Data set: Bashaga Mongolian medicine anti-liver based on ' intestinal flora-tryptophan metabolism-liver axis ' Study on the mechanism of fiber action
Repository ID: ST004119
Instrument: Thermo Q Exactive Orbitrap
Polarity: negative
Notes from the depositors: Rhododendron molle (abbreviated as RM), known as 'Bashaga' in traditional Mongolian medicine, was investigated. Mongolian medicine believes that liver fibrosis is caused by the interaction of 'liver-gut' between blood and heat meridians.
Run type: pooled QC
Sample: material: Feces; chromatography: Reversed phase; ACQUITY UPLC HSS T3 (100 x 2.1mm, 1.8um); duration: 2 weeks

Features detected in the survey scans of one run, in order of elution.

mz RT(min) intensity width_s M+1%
222.991 2.51 2.4e5 10 -
170.045 2.51 2.2e5 21 -
234.008 2.51 2.1e5 10 -
216.051 2.51 2.1e5 10 -
281.034 2.51 2.0e5 12 -
357.050 2.51 2.0e5 10 -
152.034 2.51 1.9e5 12 -
224.092 2.51 1.9e5 8 -
452.141 2.51 1.9e5 8 -
223.028 2.51 1.8e5 12 -
289.141 2.51 1.7e5 15 -
270.110 2.51 1.6e5 12 -
265.120 2.51 1.6e5 8 -
227.023 2.51 1.5e5 8 -
238.072 2.51 1.4e5 10 -
177.076 2.51 1.4e5 10 -
305.081 2.51 1.3e5 19 -
207.033 2.51 1.3e5 17 -
333.131 2.51 1.3e5 8 -
253.039 2.51 1.3e5 14 -
189.040 2.51 1.2e5 17 -
321.029 2.51 1.1e5 10 -
284.125 2.51 1.1e5 15 -
231.098 2.51 1.1e5 10 -
159.029 2.51 1.0e5 10 -
321.076 2.51 9.7e4 8 -
272.125 2.51 9.2e4 10 -
313.141 2.51 8.9e4 29 -
195.033 2.51 8.7e4 10 -
246.062 2.51 8.6e4 19 -
221.066 2.51 8.1e4 10 -
280.050 2.51 8.1e4 10 -
287.125 2.51 8.0e4 21 -
531.157 2.51 7.8e4 10 -
254.078 2.51 7.6e4 10 -
219.051 2.51 7.6e4 8 -
220.082 2.51 6.3e4 8 -
365.066 2.51 6.3e4 8 -
286.141 2.51 6.0e4 12 -
301.141 2.51 5.4e4 17 -
377.102 2.51 5.3e4 13 -
112.998 2.51 4.9e4 60 -
204.981 2.54 4.1e5 8 -
585.215 2.54 3.5e5 10 -
273.073 2.54 3.4e5 8 -
355.100 2.54 3.3e5 10 -
230.067 2.54 3.1e5 15 -
180.066 2.54 3.0e5 13 -
204.087 2.54 2.3e5 12 -
248.023 2.54 2.0e5 12 -
272.078 2.54 1.7e5 15 -
363.112 2.54 1.7e5 13 -
677.177 2.54 1.6e5 10 -
203.056 2.54 1.6e5 15 -
302.136 2.54 1.5e5 14 -
218.067 2.54 1.5e5 12 -
282.085 2.54 1.4e5 10 -
275.078 2.54 1.3e5 8 -
529.141 2.54 1.1e5 10 -
210.088 2.54 1.1e5 10 -
234.098 2.54 1.1e5 12 -
346.162 2.54 1.0e5 15 -
307.050 2.54 1.0e5 21 -
265.039 2.54 9.9e4 23 -
515.126 2.54 9.6e4 8 -
262.093 2.54 9.1e4 17 -
258.062 2.54 9.0e4 19 -
263.023 2.54 9.0e4 23 -
194.082 2.54 8.9e4 8 -
373.173 2.54 8.8e4 17 -
130.050 2.54 8.5e4 17 -
306.120 2.54 8.5e4 8 -
240.099 2.54 8.2e4 10 -
319.097 2.54 7.8e4 13 -
322.060 2.54 7.4e4 19 -
308.045 2.54 7.3e4 15 -
243.135 2.54 6.8e4 15 -
296.100 2.54 6.8e4 10 -
233.067 2.54 6.8e4 12 -
485.151 2.54 6.6e4 12 -
301.152 2.54 6.3e4 10 -
276.055 2.54 6.0e4 29 -
256.094 2.54 5.9e4 8 -
332.147 2.54 5.8e4 10 -
345.130 2.54 5.0e4 25 -
302.088 2.54 4.7e4 23 -
108.044 2.58 3.4e5 10 -
174.076 2.58 2.0e5 13 -
276.018 2.58 2.0e5 13 -
261.044 2.58 1.8e5 13 -
221.012 2.58 1.8e5 15 -
120.044 2.58 1.7e5 13 -
205.071 2.58 1.7e5 10 -
492.184 2.58 1.6e5 8 -
173.092 2.58 1.5e5 10 -
250.039 2.58 1.4e5 19 -
144.066 2.58 1.3e5 17 -
770.284 2.58 1.1e5 8 -
285.109 2.58 1.1e5 21 -
230.114 2.58 1.1e5 8 -
234.044 2.58 1.0e5 17 -
235.028 2.58 1.0e5 25 -
209.012 2.58 9.6e4 12 -
239.059 2.58 9.5e4 17 -
293.034 2.58 9.5e4 17 -
432.175 2.58 8.8e4 8 -
216.944 2.58 8.8e4 8 -
326.136 2.58 8.7e4 21 -
208.061 2.58 8.5e4 28 -
415.172 2.58 8.5e4 19 -
294.065 2.58 8.5e4 11 -
295.049 2.58 8.3e4 17 -
130.086 2.58 8.1e4 17 -
339.076 2.58 7.9e4 13 -
216.013 2.58 7.5e4 78 -
164.034 2.58 6.7e4 17 -
315.120 2.58 6.2e4 25 -
127.039 2.58 6.2e4 23 -
314.088 2.58 5.2e4 15 -
199.072 2.58 5.2e4 10 -
273.109 2.61 4.9e5 11 -
214.018 2.61 4.7e5 8 -
186.076 2.61 4.1e5 13 -
255.099 2.61 3.0e5 13 -
262.039 2.61 2.9e5 13 -
303.120 2.61 2.4e5 19 -
277.086 2.61 1.9e5 13 -
215.103 2.61 1.9e5 17 -
264.055 2.61 1.8e5 8 -
316.152 2.61 1.7e5 19 -
264.969 2.61 1.6e5 8 -
417.098 2.61 1.6e5 11 -
281.971 2.61 1.5e5 13 -
278.034 2.61 1.4e5 21 -
257.078 2.61 1.2e5 17 -
212.056 2.61 1.2e5 27 -
237.044 2.61 1.0e5 23 -
249.098 2.61 9.7e4 11 -
136.039 2.61 8.8e4 19 -
281.114 2.61 8.7e4 32 -
270.062 2.61 8.6e4 19 -
304.104 2.61 8.5e4 13 -
247.082 2.61 8.2e4 13 -
202.017 2.61 7.6e4 8 -
328.152 2.61 6.6e4 17 -
283.050 2.61 6.5e4 17 -
255.135 2.61 6.4e4 8 -
260.023 2.61 6.1e4 17 -
289.104 2.61 5.9e4 12 -
304.050 2.61 5.9e4 19 -
231.051 2.61 5.7e4 13 -
185.045 2.61 5.7e4 27 -
299.089 2.61 5.3e4 15 -
267.099 2.61 5.2e4 8 -
344.146 2.61 5.1e4 12 -
283.086 2.61 4.5e4 11 -
477.173 2.65 4.2e5 6 25
233.012 2.65 3.5e5 11 -
215.140 2.65 3.4e5 11 -
220.028 2.65 2.2e5 17 -
211.072 2.65 1.8e5 15 -
214.072 2.65 1.7e5 21 -
298.060 2.65 1.6e5 11 -
330.167 2.65 1.6e5 13 -
235.119 2.65 1.6e5 11 -
291.996 2.65 1.5e5 17 -
537.194 2.65 1.4e5 13 -
288.055 2.65 1.3e5 8 -
244.083 2.65 1.2e5 23 -
316.188 2.65 1.2e5 8 -
267.055 2.65 1.2e5 23 -
138.019 2.65 1.2e5 17 -
221.049 2.65 1.1e5 25 -
286.003 2.65 1.0e5 11 -
213.124 2.65 1.0e5 8 -
191.092 2.65 1.0e5 15 -
125.035 2.65 1.0e5 13 -
540.169 2.65 9.9e4 8 -
387.142 2.65 9.9e4 8 -
317.136 2.65 9.6e4 15 -
201.040 2.65 9.2e4 19 -
276.109 2.65 8.6e4 23 -
229.035 2.65 8.0e4 8 -
248.114 2.65 7.8e4 8 -
323.171 2.65 7.8e4 8 -
289.086 2.65 7.4e4 13 -
283.130 2.65 7.1e4 38 -
288.073 2.65 6.7e4 13 -
292.050 2.65 6.7e4 25 -
155.034 2.65 6.5e4 19 -
309.065 2.65 5.5e4 19 -
288.109 2.65 4.8e4 17 -
267.135 2.65 4.4e4 21 -
246.098 2.68 3.2e5 11 -
357.080 2.68 3.1e5 8 -
277.120 2.68 1.8e5 8 -
242.067 2.68 1.7e5 17 -
243.051 2.68 1.5e5 13 -
344.183 2.68 1.4e5 15 -
171.065 2.68 1.4e5 15 -
228.051 2.68 1.1e5 17 -
329.136 2.68 9.8e4 13 -
244.119 2.68 8.9e4 34 -
199.061 2.68 8.6e4 25 -
219.087 2.68 8.4e4 15 -
239.067 2.68 7.1e4 13 -
204.034 2.68 6.9e4 11 -
309.110 2.68 6.8e4 8 -
245.066 2.68 5.5e4 17 -
331.163 2.68 5.5e4 17 -
316.013 2.68 5.2e4 13 -
475.165 2.68 5.0e4 8 -
173.081 2.72 4.7e5 19 -
164.071 2.72 4.0e5 8 -
258.098 2.72 3.6e5 11 -
230.960 2.72 3.6e5 8 -
215.002 2.72 3.5e5 8 -
188.092 2.72 3.2e5 15 -
295.086 2.72 2.8e5 11 -
178.050 2.72 2.3e5 8 -
271.094 2.72 2.1e5 8 -
358.199 2.72 2.1e5 17 -
230.103 2.72 2.1e5 13 -
334.141 2.72 1.7e5 8 -
279.055 2.72 1.7e5 25 -
310.002 2.72 1.6e5 8 -
284.060 2.72 1.5e5 8 -
226.072 2.72 1.5e5 28 -
289.050 2.72 1.5e5 8 -
293.115 2.72 1.4e5 8 -
175.060 2.72 1.3e5 13 -
193.017 2.72 1.3e5 23 -
321.156 2.72 1.2e5 19 -
218.013 2.72 1.2e5 11 -
225.088 2.72 1.1e5 23 -
223.065 2.72 1.1e5 11 -
213.957 2.72 1.0e5 15 -
229.119 2.72 1.0e5 23 -
179.038 2.72 9.7e4 13 -
256.083 2.72 9.2e4 30 -
328.053 2.72 9.1e4 11 -
229.083 2.72 8.6e4 25 -
270.099 2.72 8.2e4 32 -
333.029 2.72 8.0e4 27 -
349.187 2.72 7.1e4 17 -
265.083 2.72 6.9e4 17 -
279.135 2.72 5.8e4 15 -
182.082 2.72 5.2e4 19 -
102.948 2.72 4.6e4 21 -
187.108 2.75 5.0e5 11 -
231.135 2.75 3.8e5 11 -
281.099 2.75 3.8e5 8 -
275.114 2.75 3.7e5 15 -
258.146 2.75 3.5e5 11 -
173.045 2.75 2.6e5 17 -
217.119 2.75 2.3e5 11 -
244.130 2.75 2.2e5 13 -
251.060 2.75 2.0e5 17 -
269.115 2.75 2.0e5 11 -
299.125 2.75 1.7e5 11 -
277.129 2.75 1.7e5 17 -
150.055 2.75 1.7e5 8 -
307.176 2.75 1.6e5 13 -
249.044 2.75 1.3e5 19 -
139.039 2.75 1.2e5 13 -
213.088 2.75 1.1e5 19 -
205.108 2.75 9.9e4 8 -
143.034 2.75 8.8e4 11 -
297.109 2.75 8.6e4 21 -
286.093 2.75 8.5e4 30 -
312.120 2.75 8.4e4 19 -
272.024 2.75 8.4e4 8 -
353.136 2.75 8.3e4 11 -
217.071 2.75 8.2e4 25 -
255.053 2.75 7.1e4 19 -
301.050 2.75 7.0e4 17 -
273.146 2.75 6.3e4 15 -
345.178 2.75 6.3e4 17 -
367.106 2.75 5.9e4 15 -
315.167 2.75 5.6e4 19 -
368.156 2.75 5.3e4 11 -
129.055 2.75 4.9e4 21 -
231.087 2.79 4.9e5 19 11
227.140 2.79 4.7e5 11 -
253.119 2.79 3.7e5 11 -
201.124 2.79 3.4e5 11 -
368.099 2.79 3.2e5 13 -
245.012 2.79 2.6e5 11 -
299.081 2.79 2.1e5 13 -
152.034 2.79 1.5e5 8 -
273.098 2.79 1.4e5 19 -
230.013 2.79 1.3e5 13 -
387.189 2.79 1.1e5 13 -
158.081 2.79 1.0e5 13 -
215.056 2.79 1.0e5 29 -
191.038 2.79 9.6e4 8 -
369.131 2.79 8.7e4 15 -
315.066 2.79 7.4e4 21 -
231.033 2.79 7.1e4 11 -
341.135 2.79 6.7e4 21 -
331.151 2.79 6.2e4 11 -
363.076 2.79 6.2e4 17 -
314.125 2.79 5.8e4 17 -
408.178 2.79 5.6e4 11 -
173.925 2.79 5.0e4 21 -
328.115 2.79 5.0e4 19 -
215.038 2.82 3.2e5 6 -
273.135 2.82 3.2e5 11 -
214.108 2.82 2.6e5 17 -
200.092 2.82 2.0e5 15 -
176.035 2.82 2.0e5 21 -
202.108 2.82 1.4e5 13 -
272.162 2.82 1.4e5 11 -
229.017 2.82 1.4e5 9 -
187.097 2.82 1.3e5 34 -
262.087 2.82 9.6e4 9 -
317.034 2.82 9.1e4 17 -
251.104 2.82 8.9e4 13 -
159.065 2.82 8.7e4 28 -
290.034 2.82 7.3e4 21 -
263.150 2.82 7.2e4 11 -
312.109 2.82 6.3e4 15 -
333.076 2.82 6.3e4 21 -
212.092 2.82 5.7e4 15 -
168.029 2.82 4.4e4 13 -
272.114 2.82 4.4e4 23 -
341.172 2.82 4.3e4 13 -
124.039 2.86 3.9e5 13 -
219.123 2.86 2.9e5 15 -
293.070 2.86 2.6e5 13 -
311.125 2.86 2.4e5 11 -
285.055 2.86 2.4e5 9 -
395.171 2.86 2.1e5 9 24
221.093 2.86 1.8e5 6 -
261.008 2.86 1.7e5 11 -
302.172 2.86 1.6e5 11 -
205.061 2.86 1.6e5 6 -
321.065 2.86 1.5e5 21 -
201.022 2.86 1.5e5 11 -
240.051 2.86 1.3e5 13 -
269.078 2.86 1.3e5 15 -
397.223 2.86 1.3e5 9 -
166.050 2.86 1.2e5 25 -
319.140 2.86 1.1e5 19 -
372.214 2.86 1.1e5 9 -
228.087 2.86 1.1e5 30 -
338.089 2.86 1.0e5 21 -
224.056 2.86 9.1e4 34 -
317.125 2.86 8.9e4 17 -
319.050 2.86 8.8e4 21 -
222.077 2.86 8.6e4 30 -
236.056 2.86 8.4e4 23 -
246.044 2.86 6.9e4 17 -
443.229 2.86 6.8e4 23 -
306.164 2.86 6.7e4 17 -
290.071 2.86 6.5e4 13 -
314.173 2.86 6.5e4 19 -
322.141 2.86 6.3e4 13 -
290.115 2.86 6.1e4 11 -
477.180 2.86 5.0e4 17 -
316.050 2.86 4.4e4 17 -
267.091 2.90 4.4e5 9 -
263.060 2.90 4.4e5 21 -
179.034 2.90 4.2e5 11 -
284.114 2.90 3.9e5 9 -
297.066 2.90 3.4e5 13 -
254.067 2.90 3.0e5 11 -
303.156 2.90 1.9e5 13 -
293.151 2.90 1.4e5 15 -
365.137 2.90 1.3e5 9 -
519.145 2.90 1.2e5 17 -
202.018 2.90 1.2e5 9 -
229.072 2.90 1.1e5 28 -
309.146 2.90 1.1e5 11 -
284.162 2.90 9.2e4 13 -
285.146 2.90 8.4e4 9 -
393.121 2.90 6.9e4 21 -
287.060 2.90 6.6e4 15 -
292.083 2.90 6.1e4 17 -
180.029 2.90 4.3e4 13 -
323.161 2.93 5.2e5 11 -
383.092 2.93 4.1e5 15 17
263.068 2.93 3.3e5 9 -
187.061 2.93 3.0e5 23 -
232.109 2.93 2.9e5 9 -
216.087 2.93 2.5e5 32 -
198.077 2.93 2.1e5 25 -
227.056 2.93 1.5e5 25 -
356.047 2.93 1.5e5 15 -
215.049 2.93 1.4e5 13 -
210.040 2.93 1.2e5 11 -
326.209 2.93 1.2e5 9 -
283.094 2.93 1.0e5 13 -
259.028 2.93 9.6e4 23 -
268.029 2.93 9.4e4 9 -
181.071 2.93 9.0e4 34 -
352.104 2.93 8.6e4 15 -
153.018 2.93 8.5e4 9 -
310.094 2.93 8.1e4 11 -
210.077 2.93 7.9e4 21 -
